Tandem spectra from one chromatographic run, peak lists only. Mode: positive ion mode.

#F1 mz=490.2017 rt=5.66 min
490.2036: 90; 472.1948: 222;
458.1888: 22; 455.1688: 23;
441.1723: 91; 440.1724: 1000;
287.1582: 21; 228.0771: 67;
213.1017: 617; 132.0721: 22;
58.0648: 25

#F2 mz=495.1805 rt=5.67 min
495.1878: 1000; 477.1761: 177;
460.1737: 744; 459.1663: 587;
441.1558: 114; 427.1396: 344;
415.1393: 22; 409.1290: 169;
383.1143: 27; 381.1326: 20;
287.1026: 80; 273.0867: 68;
271.1070: 63; 270.0993: 103;
269.0922: 103; 255.0757: 34;
246.1208: 20; 241.0966: 330;
227.1060: 20; 199.0863: 18;
191.0813: 819; 189.0654: 27;
186.0788: 164; 173.0703: 25

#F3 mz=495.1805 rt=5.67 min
477.1762: 120; 460.1731: 80;
459.1650: 42; 441.1552: 33;
427.1399: 107; 409.1292: 561;
383.1142: 109; 381.1345: 97;
353.1383: 34; 287.1024: 145;
271.1068: 70; 270.0994: 476;
269.0907: 33; 255.0760: 54;
243.1122: 45; 241.0972: 1000;
241.0618: 30; 238.0731: 35;
228.1102: 28; 227.1067: 32;
209.0704: 31; 199.1109: 29;
199.0866: 149; 191.0815: 837;
189.0654: 63; 186.0787: 516;
173.0708: 110; 120.0439: 58

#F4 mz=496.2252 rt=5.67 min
478.2217: 621; 478.1800: 326;
461.1758: 1000; 460.2118: 333;
460.1684: 860; 442.1582: 169;
434.2312: 582; 428.1415: 474;
410.1320: 229; 358.1621: 145;
283.1323: 269; 271.1030: 109;
270.0974: 105; 255.1369: 135;
245.1161: 125; 242.1002: 226;
241.0968: 264; 239.1414: 151;
227.1055: 281; 211.1472: 147;
199.1102: 153; 196.0967: 326;
192.0849: 477; 191.0813: 735;
187.0815: 97; 186.0782: 149;
159.1158: 231; 150.0909: 286

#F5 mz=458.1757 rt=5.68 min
458.1811: 108; 441.1623: 20;
440.1708: 592; 228.0752: 105;
213.1018: 1000; 185.1063: 32

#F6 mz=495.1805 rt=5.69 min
495.1875: 1000; 477.1765: 172;
461.1761: 25; 460.1740: 657;
459.1659: 642; 441.1546: 100;
428.1402: 18; 427.1396: 409;
415.1394: 27; 409.1290: 198;
383.1117: 47; 381.1311: 21;
287.1020: 81; 273.0867: 63;
271.1053: 49; 270.0990: 86;
269.0920: 96; 255.0764: 39;
246.1202: 34; 245.1170: 20;
241.0965: 290; 228.1100: 24;
199.0875: 21; 191.0813: 807;
189.0650: 28; 186.0784: 198;
173.0706: 40; 120.0439: 17

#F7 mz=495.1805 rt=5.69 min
477.1768: 95; 460.1746: 82;
459.1635: 26; 427.1401: 90;
410.1304: 28; 409.1298: 545;
383.1126: 121; 381.1342: 83;
287.1028: 169; 271.1079: 52;
270.0998: 393; 269.0925: 45;
262.0957: 28; 255.0767: 39;
243.1126: 40; 241.0973: 1000;
241.0601: 44; 238.0724: 30;
227.1058: 54; 209.0694: 27;
200.1150: 30; 199.1112: 41;
199.0860: 169; 191.0814: 688;
189.0654: 60; 186.0786: 565;
173.0708: 124; 120.0443: 73

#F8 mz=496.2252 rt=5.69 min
496.2307: 439; 478.2207: 922;
478.1790: 356; 461.1770: 859;
460.2104: 543; 460.1682: 1000;
434.2323: 873; 432.2154: 169;
428.1422: 594; 410.1319: 302;
358.1635: 308; 301.1423: 213;
283.1315: 467; 270.0983: 176;
265.1212: 185; 245.1161: 187;
242.1006: 207; 241.0965: 248;
239.1420: 169; 227.1063: 477;
211.1482: 188; 199.1126: 325;
196.0964: 635; 192.0853: 485;
191.0811: 759; 186.0783: 228;
159.1174: 280; 150.0909: 374

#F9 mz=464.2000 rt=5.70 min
464.2054: 141; 447.1599: 45;
446.1950: 207; 446.1514: 40;
428.1853: 29; 402.1595: 56;
274.0912: 43; 245.1168: 1000;
231.1025: 82; 227.1062: 681;
220.0971: 354; 217.1234: 36;
213.0892: 72; 211.0872: 42;
210.1020: 51; 203.1074: 55;
201.1265: 90; 199.1119: 351;
199.0854: 40; 192.0849: 74;
191.0806: 94; 185.0958: 45;
184.0944: 101; 183.0911: 87;
173.1342: 31; 159.1161: 46;
159.0817: 33; 137.0604: 87

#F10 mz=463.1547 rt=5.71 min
463.1610: 738; 446.1584: 651;
445.1491: 229; 401.1604: 580;
383.1472: 114; 381.1219: 45;
357.1334: 56; 355.1544: 112;
330.1270: 94; 273.0881: 109;
261.0868: 73; 257.0914: 55;
256.0811: 106; 255.1111: 91;
245.1155: 197; 227.1056: 177;
227.0813: 69; 220.0965: 51;
213.1016: 48; 211.0856: 394;
199.1121: 87; 199.0874: 150;
191.0809: 1000; 189.0643: 64;
186.0783: 344; 183.0916: 797;
173.0703: 76; 147.0540: 110

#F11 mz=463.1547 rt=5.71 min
446.1516: 23; 383.1477: 24;
381.1339: 33; 314.1277: 34;
273.0854: 73; 261.0858: 27;
256.0843: 178; 255.1132: 34;
245.1158: 29; 227.1056: 60;
227.0813: 86; 213.0993: 34;
212.0922: 32; 211.0859: 75;
210.0773: 23; 199.1123: 68;
199.0855: 150; 197.0719: 74;
191.0806: 404; 189.0654: 26;
186.0780: 285; 185.1072: 31;
184.0937: 33; 183.0916: 1000;
173.0707: 51; 171.0899: 25;
170.0597: 28; 147.0539: 37

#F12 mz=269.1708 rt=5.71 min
269.1739: 330; 251.1642: 1000;
241.0960: 25; 233.1545: 38;
205.1594: 32; 195.1378: 116;
195.1002: 24; 153.1275: 21;
153.0556: 41; 149.1317: 46;
141.0547: 105

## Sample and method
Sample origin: Penicillium atrosanguineum
MS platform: 6545 Q-TOF LC/MS
Study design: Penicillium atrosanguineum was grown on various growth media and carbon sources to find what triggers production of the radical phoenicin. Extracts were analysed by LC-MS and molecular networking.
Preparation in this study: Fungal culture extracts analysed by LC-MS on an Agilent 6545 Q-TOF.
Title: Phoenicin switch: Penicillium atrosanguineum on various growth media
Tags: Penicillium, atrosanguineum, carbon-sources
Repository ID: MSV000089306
